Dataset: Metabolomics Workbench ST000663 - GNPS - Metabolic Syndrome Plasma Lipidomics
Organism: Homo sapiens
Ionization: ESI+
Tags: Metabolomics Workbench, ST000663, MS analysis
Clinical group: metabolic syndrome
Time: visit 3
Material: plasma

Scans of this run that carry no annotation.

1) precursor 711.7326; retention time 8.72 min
**main peaks** 711.723 88.112 614.482 624.619 413.258 648.634
**other peaks** 666.623 620.614 606.617 411.348 321.241 648.609 634.514 76.079

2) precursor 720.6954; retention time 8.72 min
**main peaks** 720.705 579.540 313.140
**other peaks** 391.283 59.063 149.023 369.357 330.264 184.072 579.512 703.475 633.635 88.116 317.209

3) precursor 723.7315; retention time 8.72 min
**main peaks** 723.728 88.113 618.616
**other peaks** 636.624 706.500 370.352 264.266 369.354 600.599 600.624 663.441 580.367 282.276 626.523

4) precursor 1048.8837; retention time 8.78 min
**main peaks** 658.607 1048.873
**other peaks** 413.265 413.213

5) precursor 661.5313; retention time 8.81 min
**main peaks** 661.537 661.632 660.614
**other peaks** 661.403 661.425 661.486 661.362

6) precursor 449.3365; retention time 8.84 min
**main peaks** 449.338 59.063
**other peaks** 282.100

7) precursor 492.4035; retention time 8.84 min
**main peaks** 102.129 475.296 492.398
**other peaks** 363.168 419.226 307.114 60.083 325.914 325.205 269.151

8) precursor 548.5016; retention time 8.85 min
**main peaks** 475.415 419.347 149.059 451.354 531.452 531.479 107.048
**other peaks** 107.058 531.333 167.067 531.421 88.110

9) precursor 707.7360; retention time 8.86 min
**main peaks** 707.732 88.113 620.629
**other peaks** 644.636 648.550 602.619 588.367 338.281 639.638 266.283 338.227 672.607 690.595 662.624

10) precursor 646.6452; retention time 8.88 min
**main peaks** 646.642 628.630
**other peaks** 280.297 266.282 391.290 149.024 264.256 256.303 239.135 369.362 282.310

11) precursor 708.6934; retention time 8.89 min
**main peaks** 708.695
**other peaks** 59.063 437.368 632.634 88.113 409.330 673.614 411.349 593.507 575.491 264.268 547.486 690.670 603.531

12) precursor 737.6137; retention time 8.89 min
**main peaks** 737.610 88.113
**other peaks** 632.633 579.521 632.663 59.062 650.643 720.571 264.264 720.530 720.503 702.580 614.610 432.287

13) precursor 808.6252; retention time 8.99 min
**main peaks** 748.610 184.073
**other peaks** 432.354 625.508 749.499 603.538 640.585 450.367 791.626 535.441

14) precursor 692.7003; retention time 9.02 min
**main peaks** 692.702 59.063
**other peaks** 657.573 675.579 674.651 307.255 368.387 339.288 634.661 369.351 657.329 674.629 393.340 629.621

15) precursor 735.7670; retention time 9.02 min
**main peaks** 735.766 102.128 602.516 438.364 718.610 436.352 435.343 602.535 464.382
**other peaks** 548.476 463.385 573.491 547.461 437.374

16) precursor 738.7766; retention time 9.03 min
**main peaks** 88.113 633.633 656.624 651.639 721.510 703.564 89.118
**other peaks** 348.319 265.267 264.266 651.660 721.585 632.655 711.378

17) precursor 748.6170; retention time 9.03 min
**main peaks** 748.608 432.346 450.368
**other peaks** 184.074 640.556 369.359 88.112 341.099 370.366

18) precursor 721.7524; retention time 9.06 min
**main peaks** 721.748 88.113 634.644
**other peaks** 686.609 580.536 616.637 369.352 370.357 658.648 635.655 266.284 423.386 576.494 704.634

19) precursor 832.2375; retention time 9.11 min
**main peaks** 832.239 355.070
**other peaks** 281.052 429.094 341.025 503.102 221.084 299.061 415.034 267.001 400.989 225.044 295.100 815.188

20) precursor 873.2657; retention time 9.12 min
**main peaks** 873.254 184.073 855.707 785.565 59.063 686.629 601.515 551.430
**other peaks** 785.590

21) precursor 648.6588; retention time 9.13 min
**main peaks** 648.660 630.646 282.315
**other peaks** 258.276 592.406 442.288 265.274 268.308 278.282 264.264 348.185 279.287 280.290 366.378

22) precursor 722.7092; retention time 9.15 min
**main peaks** 722.713 369.353
**other peaks** 59.062 671.567 243.211 451.381 705.505 423.350 521.459 257.223 575.498 161.135 687.571 646.640

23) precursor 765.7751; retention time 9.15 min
**main peaks** 765.779 102.128 580.542 646.644
**other peaks** 579.516 88.115 184.073 103.127 707.537 664.667 624.501 595.461 264.272 446.374

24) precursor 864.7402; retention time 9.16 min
**main peaks** 829.724 575.501 549.487 829.694 573.484 847.736 577.502 547.456 601.520 547.477 547.497 576.500
**other peaks** 811.701 603.536

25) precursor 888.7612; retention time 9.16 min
**main peaks** 853.724 888.756 871.733
**other peaks** 597.482 575.495 577.522 590.486 589.471 601.519 835.708 573.490 571.472 591.484 787.587

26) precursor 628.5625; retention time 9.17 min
**main peaks** 369.354 371.097 628.554 355.069
**other peaks** 445.129 628.568 611.516 281.054 223.066 411.339 147.119 373.106 341.013 261.260

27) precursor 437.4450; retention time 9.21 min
**main peaks** 256.962 274.976 88.113 59.063
**other peaks** 256.951 256.974 316.980 149.022

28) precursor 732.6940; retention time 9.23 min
**main peaks** 732.694 184.073 88.113
**other peaks** 370.361 697.600 369.349 715.608 337.273 371.365 395.359 435.373 433.370 411.377 646.644

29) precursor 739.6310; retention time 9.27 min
**main peaks** 739.625
**other peaks** 606.537 549.474 59.062 721.612 369.361 452.309 441.390 348.317 331.255 522.460 449.227 439.368 438.355

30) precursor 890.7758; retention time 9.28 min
**main peaks** 855.737 890.770 599.498 573.484 601.517
**other peaks** 577.519 575.501 603.527 873.734 590.493 261.221 592.503 837.724 593.501

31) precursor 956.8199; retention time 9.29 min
**main peaks** 956.820 429.375 445.370
**other peaks** 88.114 921.763 603.537 939.728 647.497 905.777 577.524 938.782 903.751 611.486 657.500

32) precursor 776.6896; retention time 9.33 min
**main peaks** 776.688 716.455 88.113 758.612 758.553 577.508 575.480 503.378
**other peaks** 742.540 759.621 573.473 371.091 477.337 184.071

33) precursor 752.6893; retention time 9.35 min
**main peaks** 752.681 88.113
**other peaks** 361.279 717.393 369.341 734.617 611.540 59.064 331.262 367.334 349.279 88.077 569.438

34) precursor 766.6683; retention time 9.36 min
**main peaks** 581.543 184.076 88.114 102.129 749.510 578.524 493.412 764.209 625.535 749.605
**other peaks** 369.337 151.080 599.479 191.112

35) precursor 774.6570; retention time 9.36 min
**main peaks** 774.656 756.725 573.486 756.550
**other peaks** 184.073 264.268 757.624 477.402 575.500 501.401 502.501 503.405 262.251 479.407

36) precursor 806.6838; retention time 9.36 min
**main peaks** 806.686 575.500 184.074 495.440 577.522
**other peaks** 547.472 747.489 549.485 88.113 443.036 603.536 743.450 711.326 549.458

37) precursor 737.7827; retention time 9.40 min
**main peaks** 578.521 464.380 577.519 550.490 463.378 438.366
**other peaks** 437.360 466.395 549.483 720.604 702.565 737.784 579.535 465.392

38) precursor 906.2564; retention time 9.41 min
**main peaks** 906.258 429.089 355.069
**other peaks** 341.017 221.083 281.050 503.104 415.035 295.103 893.722 400.980 359.031 889.228 267.000

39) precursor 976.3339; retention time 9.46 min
**main peaks** 976.348 88.113 585.549
**other peaks** 584.555 430.376 926.756 165.094 850.523 584.518 605.558 103.132 941.508 584.532 102.129

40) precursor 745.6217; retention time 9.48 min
**main peaks** 745.615
**other peaks** 59.062 184.071 667.481 185.077 80.952 604.514

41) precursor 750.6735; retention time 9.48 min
**main peaks** 750.671 88.113
**other peaks** 549.486 477.394 575.502 453.391 479.406 451.382 521.450 491.408 493.420 507.433 561.498 535.471

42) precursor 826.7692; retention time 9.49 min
**main peaks** 808.748 826.766 809.655 808.570 571.476 528.507 808.601 522.512 262.254 766.577 184.068 623.498
**other peaks** 544.506 599.509

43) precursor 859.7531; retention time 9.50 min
**main peaks** 548.478 550.486 547.468 842.683 549.482 576.500 575.504
**other peaks** 600.503 758.571 601.523 776.519 588.461 184.071 574.493

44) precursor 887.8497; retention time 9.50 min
**main peaks** 786.593 576.495 870.721 575.492 887.860 887.838 578.522 574.484 88.112 782.750 550.488 184.072
**other peaks** 574.514 548.475

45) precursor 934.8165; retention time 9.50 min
**main peaks** 934.819 623.500 599.503 917.719 625.513
**other peaks** 573.494 605.541 88.113 601.508 615.485 874.575 603.524 613.487 916.796

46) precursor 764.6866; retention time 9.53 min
**main peaks** 764.675 493.422
**other peaks** 521.452 519.438 547.464 102.128 465.390 579.523 575.508 491.418 747.655 237.221 467.397 211.217

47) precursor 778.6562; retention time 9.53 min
**main peaks** 778.659 743.617 761.632 491.335
**other peaks** 473.328 221.046 237.041 731.590 760.636 507.334 489.318 725.608 461.296 479.291

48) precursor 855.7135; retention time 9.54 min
**main peaks** 855.711
**other peaks** 838.665 59.062 184.077 819.662 795.474 819.632 184.068 313.271

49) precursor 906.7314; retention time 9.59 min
**main peaks** 607.489 633.506 577.517 603.525 846.619 889.684 889.757
**other peaks** 602.518 591.493 846.672 601.500 184.074 829.690 59.062

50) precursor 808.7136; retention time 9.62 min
**main peaks** 577.515 184.073 549.490 749.498 551.502 749.518 625.514 775.592
**other peaks** 603.524 773.427 88.112 535.436 579.509 521.455

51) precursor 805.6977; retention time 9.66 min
**main peaks** 805.694
**other peaks** 787.769 795.667 413.261 59.062 795.633 415.225 604.529 508.442 622.491 605.555 745.411 745.472 415.272

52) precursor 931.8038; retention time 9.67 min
**main peaks** 931.797
**other peaks** 871.627 59.063 914.770 577.508 887.574 626.523 896.740 625.517 846.675 639.496 632.502 88.114 866.605

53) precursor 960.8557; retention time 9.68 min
**main peaks** 649.518 943.728 88.114 943.792 647.503
**other peaks** 625.526 900.723 925.806 599.491 651.532 615.495 639.499 661.479 429.365

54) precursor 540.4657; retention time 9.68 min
**main peaks** 540.467 403.332
**other peaks** 157.105 95.087 119.088 269.218 446.377 446.403 173.130 147.129 102.131 161.134 133.096 81.069

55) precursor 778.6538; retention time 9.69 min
**main peaks** 743.618 507.441 761.637 491.339 575.505 481.421 547.471 561.490
**other peaks** 519.446 533.459 221.047 505.425 237.043 473.327

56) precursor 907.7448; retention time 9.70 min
**main peaks** 907.740
**other peaks** 822.658 890.703 59.062 602.521 889.750 445.369 821.666 427.352 429.372 820.730 341.024 889.714 872.738

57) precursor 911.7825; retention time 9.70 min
**main peaks** 600.506 602.523 894.728 576.506 601.516 599.500 575.498 810.601 88.113
**other peaks** 604.527 550.484 598.496 624.509 603.530

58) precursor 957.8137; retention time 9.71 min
**main peaks** 897.646
**other peaks** 59.062 872.690 445.363 823.680 913.568 898.659 519.434 897.739 899.710 872.651 88.113 940.758 877.604

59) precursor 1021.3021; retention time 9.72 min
**main peaks** 1021.305
**other peaks** 1002.874 59.065 1002.834 584.571

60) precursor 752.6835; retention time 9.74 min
**main peaks** 752.674 479.408
**other peaks** 453.395 481.421 88.113 577.512 507.439 493.429 509.454 563.500 495.441 467.406 551.504 549.479

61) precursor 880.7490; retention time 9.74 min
**main peaks** 880.739 577.519
**other peaks** 575.498 599.502 585.480 863.709 583.467 822.671 597.487 795.648 845.707 595.461 822.615 184.074

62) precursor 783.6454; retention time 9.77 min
**main peaks** 783.645 184.073
**other peaks** 185.078 724.499 555.435 529.435

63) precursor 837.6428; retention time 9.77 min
**main peaks** 837.637 521.458
**other peaks** 545.453 575.492 578.539 601.526 543.456 573.468 571.476 547.484 519.454 576.496 550.494 519.433

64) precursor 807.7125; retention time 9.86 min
**main peaks** 807.714 521.453 547.471
**other peaks** 575.504 549.479 493.421 59.064 519.444 495.437 184.074 605.535 606.530 790.679 535.460

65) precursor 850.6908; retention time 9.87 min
**main peaks** 850.686
**other peaks** 102.130 817.631 815.665 833.675 815.639 799.636 836.665 622.470 763.580 563.348 184.070 577.499 355.073

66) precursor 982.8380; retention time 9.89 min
**main peaks** 982.836 965.727 900.697
**other peaks** 88.112 924.699 824.676 897.691 657.488 823.662 950.759 348.256 445.370 899.720 373.215

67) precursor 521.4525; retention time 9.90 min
**main peaks** 521.458
**other peaks** 504.310 461.247 130.172 183.180

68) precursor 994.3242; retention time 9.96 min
**main peaks** 994.335
**other peaks** 221.083 369.123 295.101 281.054 977.300 355.073 88.115 443.143 225.046 517.151 147.065 149.043 727.490

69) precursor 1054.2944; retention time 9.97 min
**main peaks** 1054.295
**other peaks** 355.070 429.088 503.108 281.051 184.073 221.084 577.124 415.036 341.021 295.102 299.061 1037.247 369.117

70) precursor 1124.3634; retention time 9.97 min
**main peaks** 1124.372 88.114
**other peaks** 845.739 184.072 1018.927 296.294 279.104

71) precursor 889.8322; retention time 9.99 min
**main peaks** 578.521 577.517 872.735
**other peaks** 576.505 88.113 575.502 616.500 615.496 590.484 602.522

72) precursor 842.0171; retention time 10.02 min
**main peaks** 551.500 580.549 579.523 552.509 88.112

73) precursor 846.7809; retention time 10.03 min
**main peaks** 549.479 575.493 548.475 829.717 574.490 573.481 601.509 551.493 550.490 547.466 600.505 572.474 546.457 577.508

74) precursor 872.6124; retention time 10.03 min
**main peaks** 574.489 575.494 600.505 601.509 855.730 573.484 599.499 576.505 577.508 572.474
**other peaks** 854.730 598.490 571.471 837.716

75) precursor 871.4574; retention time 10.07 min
**main peaks** 573.487 575.503 597.487 599.504 853.727 574.492 571.471 576.506 854.730
**other peaks** 600.506 598.491 601.519 261.222 835.714

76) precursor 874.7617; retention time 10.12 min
**main peaks** 874.761 857.735
**other peaks** 577.506 576.496 601.505 575.496 600.493 578.505 579.517 599.490 787.605 574.482 551.495 603.519

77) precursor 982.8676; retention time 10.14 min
**main peaks** 982.860 102.128 965.734
**other peaks** 103.132 820.734 657.473 656.502 637.513 876.697 649.503 549.499 521.461 445.378 369.345

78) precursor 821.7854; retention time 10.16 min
**main peaks** 548.473 576.504 550.488 522.458 547.470 524.473 549.485 521.455 575.501 523.470 578.520
**other peaks** 577.516 604.536 804.714

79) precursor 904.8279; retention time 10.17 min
**main peaks** 904.824 102.129
**other peaks** 887.714 60.084

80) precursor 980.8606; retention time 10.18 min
**main peaks** 980.859 102.128 963.722
**other peaks** 655.482 963.823 846.742 291.230 60.085 601.516 550.493 963.680 853.700

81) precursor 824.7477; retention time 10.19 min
**main peaks** 824.747 550.477
**other peaks** 551.486 526.486 525.471 578.509 524.468 579.515 549.481 548.473 576.495 553.505 552.494 523.471

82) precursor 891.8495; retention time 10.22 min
**main peaks** 578.521 580.540 88.113 577.516 874.760 579.532 604.538 603.532 576.507
**other peaks** 618.520 575.497 89.117 873.751 609.389

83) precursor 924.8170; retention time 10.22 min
**main peaks** 907.762 429.372 602.520 603.524 627.524 626.521 625.511 576.505 651.524 577.508 650.520 624.504 601.516 445.367

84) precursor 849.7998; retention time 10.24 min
**main peaks** 576.498 575.495 551.494 550.487 578.508 577.507 552.498 574.490 549.478 832.732 604.527 603.523 548.470
**other peaks** 553.509

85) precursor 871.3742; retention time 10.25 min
**main peaks** 551.505 575.511 599.502 597.489 853.721 523.471 573.491 549.488 603.540 571.472 851.723 601.518 855.753 552.511

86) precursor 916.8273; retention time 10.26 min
**main peaks** 916.825 88.114 605.547
**other peaks** 603.536 899.770 617.518 601.519 913.913 899.728 615.500 577.520 264.271

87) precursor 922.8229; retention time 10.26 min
**main peaks** 601.517 905.756 575.502 623.502 625.517 603.532 649.518
**other peaks** 339.290 287.237 313.255 577.516 337.274 651.531 269.226

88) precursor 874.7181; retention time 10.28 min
**main peaks** 576.506 577.509 601.509 600.506 575.499 857.748 574.490 578.520 603.524 579.522 602.521 599.502
**other peaks** 573.487 856.744

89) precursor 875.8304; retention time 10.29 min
**main peaks** 577.509 578.514 576.502 602.513 601.508 858.751 575.495 600.504 579.521 603.521 574.489 580.525 604.527
**other peaks** 840.741

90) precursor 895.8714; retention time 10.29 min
**main peaks** 877.719 895.868 808.581
**other peaks** 877.754 808.604 848.694 612.617 599.498 577.532 877.796 794.591 601.506 598.495 184.078

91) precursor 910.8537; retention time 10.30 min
**main peaks** 589.517 892.847 893.756 611.501 601.515 625.520 563.503 599.499 637.518 651.532 613.519 623.505 577.516 603.531
